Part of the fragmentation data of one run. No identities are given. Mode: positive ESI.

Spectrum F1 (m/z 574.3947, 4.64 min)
mz: 101.120,147.044,177.056,183.148,201.165,202.101,211.119,211.144,214.130,215.137,215.176,216.180,217.181,228.135,229.135,233.178,261.110,263.058,263.130,275.160,315.155,324.187,324.230,325.231,333.168,337.140,341.217,342.220,395.142,409.279,412.297,426.274,440.286,441.280,525.343,526.354
Relative: 5,11,21,6,7,5,7,11,5,7,100,9,5,66,7,5,9,13,6,5,14,6,14,10,5,6,36,17,6,14,5,7,40,7,16,8

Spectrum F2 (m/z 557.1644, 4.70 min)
mz: 99.050,109.033,145.032,147.047,169.052,177.056,178.060,277.141,285.076
Relative: 2,3,18,6,17,100,11,3,3

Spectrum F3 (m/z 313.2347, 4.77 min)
mz: 109.111,123.088,126.104,133.070,135.116,141.076,145.069,148.076,156.086,159.085,161.094,166.037,168.082,174.095,176.076,182.105,187.075,188.074,189.131,193.158,213.091,217.097,218.095,219.101,220.963,226.138,227.184,245.092,271.165,279.175,279.256,287.203,299.049,300.063,301.065,313.234
Relative: 10,7,8,7,10,8,13,13,6,8,7,7,6,6,14,8,36,10,9,7,16,37,12,11,8,7,7,12,6,10,7,7,7,16,10,100

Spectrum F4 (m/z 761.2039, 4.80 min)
mz: 163.040,177.054,178.064,179.066,183.012,184.075,187.110,189.129,193.074,194.084,195.088,199.112,203.071,205.060,209.024,217.124,220.068,221.067,223.070,231.014,232.017,233.052,245.120,248.055,251.067,262.100,263.104,341.116,367.119,388.125,399.111,503.211,531.197,533.214,668.253,669.263
Relative: 9,8,100,13,4,4,4,4,4,7,7,4,6,10,11,6,5,6,5,68,6,7,4,8,50,4,17,8,6,6,7,5,9,4,14,9

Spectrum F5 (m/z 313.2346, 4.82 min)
mz: 97.086,102.101,107.056,119.055,119.092,125.069,125.102,131.088,145.102,146.065,147.046,147.075,149.062,149.093,150.096,171.078,171.103,177.060,185.104,187.078,189.102,190.109,198.092,203.018,209.140,213.094,217.092,218.102,227.081,227.143,232.973,245.094,255.135,260.129,269.151,313.234
Relative: 2,2,5,2,2,2,2,5,3,10,3,2,4,6,3,4,2,2,2,9,8,2,2,2,2,10,7,8,2,3,2,4,3,3,5,100

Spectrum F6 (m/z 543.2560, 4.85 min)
mz: 128.114,135.087,145.071,145.101,157.071,163.081,165.090,177.078,184.155,185.043,187.112,201.121,201.162,209.051,214.155,215.105,245.016,247.134,255.172,259.090,273.075,312.186,346.137,381.205,399.222,425.188,433.190,463.249,476.294,481.267,481.333,482.253,483.251,509.311,541.312,543.252
Relative: 4,6,4,9,4,6,5,9,4,7,5,6,6,4,7,5,4,4,11,5,5,5,4,13,8,4,5,6,6,22,5,11,5,5,5,100

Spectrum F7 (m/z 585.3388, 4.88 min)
mz: 102.098,119.094,123.120,146.040,147.050,149.062,156.096,159.069,177.057,184.076,185.085,187.156,199.156,202.112,214.125,215.176,216.085,216.123,217.089,217.127,221.094,227.104,231.098,240.146,242.130,259.096,324.220,352.126,371.214,372.227,475.994,481.248,482.320,558.025,583.332,585.339
Relative: 4,6,18,3,4,4,3,6,17,7,4,3,3,14,3,3,3,100,3,8,4,3,3,3,7,3,5,3,12,3,3,3,3,9,5,12

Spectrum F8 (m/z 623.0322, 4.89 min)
mz: 269.937,289.942,290.927,331.953,333.948,351.962,353.955,393.970,413.976,415.973,455.987,457.982,475.993,477.990,478.989,540.006,541.008,558.017,559.016,623.033
Relative: 4,6,4,10,4,7,5,19,14,11,18,5,20,37,4,100,10,31,4,96

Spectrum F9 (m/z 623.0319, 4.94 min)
mz: 125.996,269.936,289.945,290.929,291.939,331.953,333.949,351.960,353.958,393.971,395.965,413.975,415.971,455.986,457.981,475.993,477.987,478.984,540.005,541.007,558.016,559.020,623.033
Relative: 4,4,6,4,4,10,4,9,4,24,4,14,17,19,6,22,35,4,100,12,33,5,97

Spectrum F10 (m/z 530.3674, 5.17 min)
mz: 142.162,144.106,162.117,170.191,236.150,237.154,238.154,290.161,424.270,442.279,443.281,478.350,496.362,497.363,512.359
Relative: 4,3,2,2,100,12,2,3,4,20,6,3,11,3,3

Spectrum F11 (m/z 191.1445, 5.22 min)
mz: 103.058,105.073,107.054,108.058,116.065,121.069,122.073,131.053,132.059,133.066,133.105,135.085,144.061,145.071,146.075,149.098,161.099,162.100
Relative: 12,3,100,10,2,44,3,3,6,7,2,7,2,3,10,6,13,3

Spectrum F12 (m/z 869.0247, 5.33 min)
mz: 185.093,211.147,215.139,244.128,256.128,257.128,286.173,296.192,335.220,355.200,367.207,381.248,382.254,440.250,442.262,456.247,457.245,458.257,470.260,471.251,509.313,510.301,581.361,612.410,626.360,626.425,627.426,628.421,667.361,669.353,670.350,671.361,740.389,822.491,825.441,826.439
Relative: 10,15,12,20,16,18,9,40,9,17,13,44,16,27,27,97,28,12,44,10,21,15,10,34,8,100,36,17,8,50,17,10,19,10,18,12

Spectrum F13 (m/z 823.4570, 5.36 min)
mz: 128.075,129.076,147.046,207.137,215.136,235.097,257.112,258.117,261.112,263.119,266.153,271.127,277.210,283.090,284.161,310.213,335.220,337.216,342.201,349.198,356.192,369.210,370.197,371.199,437.147,437.193,454.185,454.270,455.250,456.248,482.317,495.274,497.295,498.290,499.342,500.349
Relative: 8,5,12,6,6,6,100,16,7,6,7,12,7,6,18,9,19,6,7,11,8,16,84,25,6,18,6,9,47,17,6,7,13,12,6,7

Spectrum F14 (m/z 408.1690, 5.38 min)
mz: 121.032,122.035,149.063,150.066,167.073,195.105,217.084,223.027,227.057,241.038,259.049,260.053,269.069,277.060,279.090,287.081,288.082,297.102,313.097,315.111,316.114
Relative: 30,2,100,13,12,3,13,3,2,6,43,8,4,2,4,16,3,9,2,51,6

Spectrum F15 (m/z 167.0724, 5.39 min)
mz: 95.054,95.093,96.059,97.059,103.056,105.075,110.044,111.047,115.058,121.033,121.065,122.040,123.048,123.085,124.051,139.041,149.064,150.068,151.079,152.076
Relative: 36,4,6,2,3,2,3,9,2,100,3,6,75,4,7,4,8,3,22,3

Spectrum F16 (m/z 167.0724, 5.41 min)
mz: 95.055,102.970,105.072,111.029,111.049,116.062,119.071,120.955,121.035,121.069,122.036,123.048,124.052,131.058,137.062,140.043,149.064,151.080,152.030,154.082
Relative: 46,3,6,4,15,3,4,3,100,3,16,55,9,4,3,4,12,29,3,3

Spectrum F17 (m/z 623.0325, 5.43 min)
mz: 274.932,287.947,289.944,290.928,291.939,324.228,329.957,331.954,333.949,351.960,353.956,373.964,393.970,395.969,413.977,415.971,455.987,457.985,475.992,477.989,478.989,540.005,541.008,558.017,559.022,623.032
Relative: 4,4,9,5,5,4,4,13,4,9,6,4,27,4,16,14,18,7,24,41,6,100,13,34,4,97

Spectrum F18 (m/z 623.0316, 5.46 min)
mz: 269.936,289.943,291.936,331.952,333.949,351.958,353.954,393.970,395.965,413.976,415.971,455.986,457.984,475.993,477.989,478.987,540.007,541.008,558.016,623.033
Relative: 4,7,4,11,5,9,4,19,4,13,12,17,6,22,35,6,96,10,32,100

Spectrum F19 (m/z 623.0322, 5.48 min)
mz: 269.937,289.943,331.953,333.948,351.960,353.958,373.961,393.970,413.975,415.972,416.961,455.986,457.982,475.992,477.989,478.987,540.005,541.008,558.014,623.032
Relative: 4,6,10,5,7,5,4,19,13,14,4,19,7,23,38,5,100,12,31,94

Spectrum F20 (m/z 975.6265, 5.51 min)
mz: 101.079,142.088,183.151,185.167,207.110,211.143,214.159,242.147,256.125,261.159,270.144,271.147,282.171,283.284,300.291,318.300,319.304,320.304,324.230,341.219,353.200,369.204,370.207,383.228,384.207,384.237,385.230,395.267,409.281,482.296,483.296,497.285,498.262,567.348,568.346,701.364
Relative: 4,6,5,5,6,8,5,5,7,4,100,9,4,4,5,95,24,5,7,11,5,11,5,94,8,20,6,5,12,85,24,16,6,68,20,4

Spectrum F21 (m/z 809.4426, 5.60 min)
mz: 102.061,128.074,171.113,184.073,185.092,207.105,242.113,243.100,256.132,257.114,258.118,266.147,268.165,270.149,284.161,327.197,328.187,329.184,335.219,341.214,349.230,351.218,353.220,355.193,356.181,357.184,369.211,370.200,371.204,437.194,438.196,440.246,441.232,442.241,455.250,497.284
Relative: 4,10,4,5,7,3,10,7,8,91,12,7,6,6,15,5,15,3,11,3,5,9,10,14,100,20,25,24,5,4,4,6,57,14,14,7

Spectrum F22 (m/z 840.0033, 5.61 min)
mz: 232.169,256.128,270.150,271.128,272.125,296.196,327.165,328.166,335.217,341.176,369.212,370.204,381.250,384.215,385.214,412.218,413.225,442.261,469.219,469.265,470.265,509.308,515.269,540.273,612.405,613.408,614.402,625.330,626.339,626.417,666.414,667.415,696.366,697.373,781.426,782.420
Relative: 9,11,8,28,7,40,49,12,8,8,22,8,35,68,21,89,12,11,8,100,29,21,12,12,76,29,7,50,23,8,18,9,19,7,22,12

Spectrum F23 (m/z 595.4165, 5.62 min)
mz: 101.075,114.095,128.072,142.089,169.138,183.151,184.155,187.074,197.130,198.132,201.161,202.165,211.145,212.149,215.176,221.080,227.142,241.118,256.129,258.145,270.146,271.139,296.199,309.234,310.210,311.214,324.227,337.272,367.272,368.251,383.225,395.264,396.269,409.280,484.272,523.329
Relative: 7,13,5,8,25,32,4,5,67,6,39,5,52,6,26,4,7,7,13,6,16,5,5,5,100,26,35,6,7,5,7,27,9,11,15,4

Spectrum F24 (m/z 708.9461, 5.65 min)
mz: 128.073,142.089,173.133,183.151,197.129,201.161,211.145,256.130,257.132,266.152,271.129,272.133,284.161,310.210,324.228,325.230,327.205,341.217,355.196,356.200,369.213,370.210,371.212,384.212,385.216,395.265,409.279,410.282,440.251,441.252,454.265,455.261,469.265,470.267,692.433,693.441
Relative: 5,7,7,5,5,23,10,99,12,5,34,5,31,10,32,7,6,10,81,16,100,21,5,25,7,16,48,13,53,10,19,10,20,7,14,7

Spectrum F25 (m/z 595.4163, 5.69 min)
mz: 128.073,142.087,157.138,169.137,183.150,184.132,184.153,187.145,188.145,197.129,199.112,201.159,211.145,212.147,215.175,231.208,255.174,256.133,257.114,270.149,271.133,296.197,296.232,310.211,311.211,324.227,325.230,340.258,341.234,368.261,395.263,409.282,410.284,444.247,593.355,595.417
Relative: 2,3,2,5,47,3,6,15,3,15,2,5,100,11,7,3,8,6,5,4,3,5,3,14,4,86,21,4,2,5,9,19,10,3,5,3

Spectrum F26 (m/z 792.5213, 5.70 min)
mz: 128.077,147.087,169.102,184.075,185.079,185.135,191.116,195.102,211.118,242.117,243.121,256.131,257.115,267.083,268.166,270.143,313.181,318.310,327.202,337.267,339.281,341.173,353.214,355.196,356.189,370.195,440.250,441.249,455.245,528.330,772.468,774.512,775.524,790.432,790.500,792.523
Relative: 12,4,5,8,7,3,3,4,3,17,4,34,27,4,5,4,5,3,4,17,3,5,6,40,10,6,20,7,6,4,3,7,4,3,42,100

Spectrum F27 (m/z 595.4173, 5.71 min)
mz: 169.136,170.139,183.119,183.151,184.074,184.153,187.146,188.147,197.130,198.133,199.146,201.162,202.163,211.146,212.147,215.177,255.172,270.149,296.192,309.230,310.212,311.217,312.222,324.229,325.233,340.259,367.271,368.254,369.214,395.265,396.272,409.283,410.287,479.284,593.356,593.856
Relative: 25,3,2,25,2,3,8,3,86,10,4,27,3,52,6,3,5,3,2,2,100,22,3,41,9,2,5,3,3,30,11,11,3,3,5,8

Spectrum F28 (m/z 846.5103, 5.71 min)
mz: 242.115,256.127,296.198,327.167,328.165,341.178,381.249,382.252,412.222,413.222,426.234,427.238,442.265,509.308,527.324,540.277,554.292,581.363,612.407,613.413,625.331,626.338,626.424,627.428,639.348,640.351,655.381,666.421,696.372,697.371,710.383,711.392,781.423,782.415,795.449,796.437
Relative: 17,25,52,77,13,30,85,20,72,20,95,20,26,38,12,16,15,17,100,42,49,15,91,34,52,22,19,22,24,13,24,12,31,13,28,14

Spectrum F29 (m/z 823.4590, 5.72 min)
mz: 102.062,128.075,142.090,169.098,229.119,242.149,256.127,257.113,258.117,266.151,268.165,270.145,271.129,272.132,284.161,285.163,337.272,338.280,342.199,343.203,355.198,356.180,356.219,369.209,370.196,371.200,383.223,384.211,385.207,437.191,454.267,455.251,456.248,468.284,469.264,497.286
Relative: 2,5,6,3,3,2,5,36,4,4,2,8,77,11,11,3,10,4,9,4,3,3,2,19,100,15,2,11,3,4,2,35,11,2,5,4

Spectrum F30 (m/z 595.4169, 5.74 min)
mz: 142.088,169.135,170.139,183.149,184.155,197.129,198.135,201.161,202.163,211.145,212.150,214.120,215.177,229.191,242.115,243.119,255.168,256.128,257.118,270.145,296.201,309.231,310.213,311.216,312.219,324.227,355.198,356.196,367.270,368.254,369.213,395.264,396.266,409.278,593.350,593.848
Relative: 3,31,3,6,3,100,8,30,3,21,4,3,11,3,16,4,3,5,3,7,6,5,88,18,4,10,7,5,5,5,4,29,8,3,8,4

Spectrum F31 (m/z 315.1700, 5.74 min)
mz: 106.091,107.054,112.044,125.073,131.055,131.075,135.069,145.052,146.059,147.048,148.079,150.088,153.070,160.079,161.083,162.101,175.085,188.071,189.078,189.105,191.122,192.115,201.106,204.091,217.099,218.113,219.111,220.118,230.163,231.081,232.087,245.098,246.094,287.173,299.075,315.174
Relative: 8,38,6,20,11,5,7,5,6,13,11,9,20,33,15,5,5,100,14,6,33,9,7,17,6,7,14,5,5,5,7,5,5,8,5,12

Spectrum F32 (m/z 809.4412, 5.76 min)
mz: 102.060,128.074,185.094,257.114,258.116,266.150,284.161,314.172,328.187,341.216,356.180,357.184,358.189,369.212,370.205,441.232,442.236,443.235,455.251
Relative: 2,6,3,96,12,6,13,2,16,2,100,18,3,16,5,52,12,2,2

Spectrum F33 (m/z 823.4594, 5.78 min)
mz: 102.060,128.074,142.086,185.094,215.140,228.134,256.128,257.114,258.116,259.125,266.152,270.145,271.128,272.143,284.160,285.168,337.267,341.217,342.200,343.204,355.197,369.211,370.197,371.200,372.198,384.210,437.190,440.244,454.264,455.250,456.252,457.259,469.266
Relative: 3,11,2,5,3,3,17,99,14,2,4,33,12,2,14,3,3,5,15,4,3,54,100,22,3,4,4,3,21,53,9,3,3

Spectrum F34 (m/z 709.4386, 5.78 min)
mz: 102.060,128.074,184.075,197.129,201.161,202.164,211.145,215.174,257.113,258.117,266.150,271.128,284.159,310.212,311.215,324.227,328.184,341.215,342.202,356.181,357.183,369.212,370.198,371.201,384.212,395.264,396.268,409.279,410.283,441.234,442.238,455.250,456.252,469.268,678.416,692.436
Relative: 5,9,6,8,28,4,6,4,100,10,5,7,28,28,4,15,8,4,13,40,8,66,65,16,5,37,8,20,5,29,7,50,12,4,9,4

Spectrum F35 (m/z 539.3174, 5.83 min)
mz: 100.080,101.076,104.112,128.074,146.984,200.141,228.135,256.129,257.132,327.201,337.273,355.195,356.200,454.265,483.244
Relative: 3,10,5,15,3,5,11,100,13,5,3,22,6,4,17

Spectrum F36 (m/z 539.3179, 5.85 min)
mz: 101.077,104.112,128.073,135.119,146.983,183.113,184.081,200.141,210.128,228.137,243.097,256.129,257.129,258.129,270.147,309.192,327.201,337.276,355.199,356.198,454.266,455.276,483.249,484.256,536.616
Relative: 16,11,10,2,6,3,2,10,2,12,2,100,11,4,9,2,3,4,22,6,6,2,19,3,6

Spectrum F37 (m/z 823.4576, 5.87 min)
mz: 102.060,142.089,185.093,229.119,256.130,257.113,266.149,271.128,272.132,284.160,285.164,314.170,341.217,342.200,343.203,356.181,369.211,370.196,371.199,372.201,384.209,441.231,455.248,456.251,457.251
Relative: 3,8,3,2,3,6,4,88,12,15,2,3,2,11,2,4,21,100,18,3,2,3,57,14,3

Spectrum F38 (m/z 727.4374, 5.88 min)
mz: 102.060,142.089,183.151,201.161,202.165,215.176,257.114,270.144,271.128,272.132,273.135,284.161,314.168,324.227,342.202,343.205,356.182,369.212,370.196,371.199,383.226,384.212,385.216,409.278,441.233,455.249,456.252,457.251,469.264,470.265,617.399,618.400,631.415,632.417,633.418,645.432
Relative: 4,9,2,51,6,6,24,4,82,12,3,7,3,3,9,3,8,21,100,23,3,34,7,7,6,94,24,4,31,7,23,9,69,25,6,3

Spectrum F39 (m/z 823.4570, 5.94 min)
mz: 102.060,128.074,185.094,257.113,258.116,266.150,270.144,284.160,328.185,342.201,343.205,369.212,370.196,371.199,372.202,454.265,455.248,456.252,457.254
Relative: 4,6,3,95,12,4,6,14,2,17,3,23,100,19,3,3,64,15,2

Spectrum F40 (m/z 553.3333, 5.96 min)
mz: 100.082,101.075,114.095,116.076,128.076,142.090,143.092,159.115,182.135,183.114,184.077,200.140,210.125,211.107,228.133,229.136,242.112,242.148,256.133,257.113,258.128,270.144,271.148,309.187,327.200,341.218,369.213,370.209,468.289
Relative: 2,12,9,4,3,14,3,2,2,4,4,12,4,3,12,2,2,4,8,10,2,100,14,4,8,5,23,5,4

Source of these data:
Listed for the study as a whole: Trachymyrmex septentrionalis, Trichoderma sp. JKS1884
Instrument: maXis
Sample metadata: time: day 4; treatment: Trichoderma sp. JKS1884; material: fungus garden; extract: dichloromethane:methanol 2:1
Study: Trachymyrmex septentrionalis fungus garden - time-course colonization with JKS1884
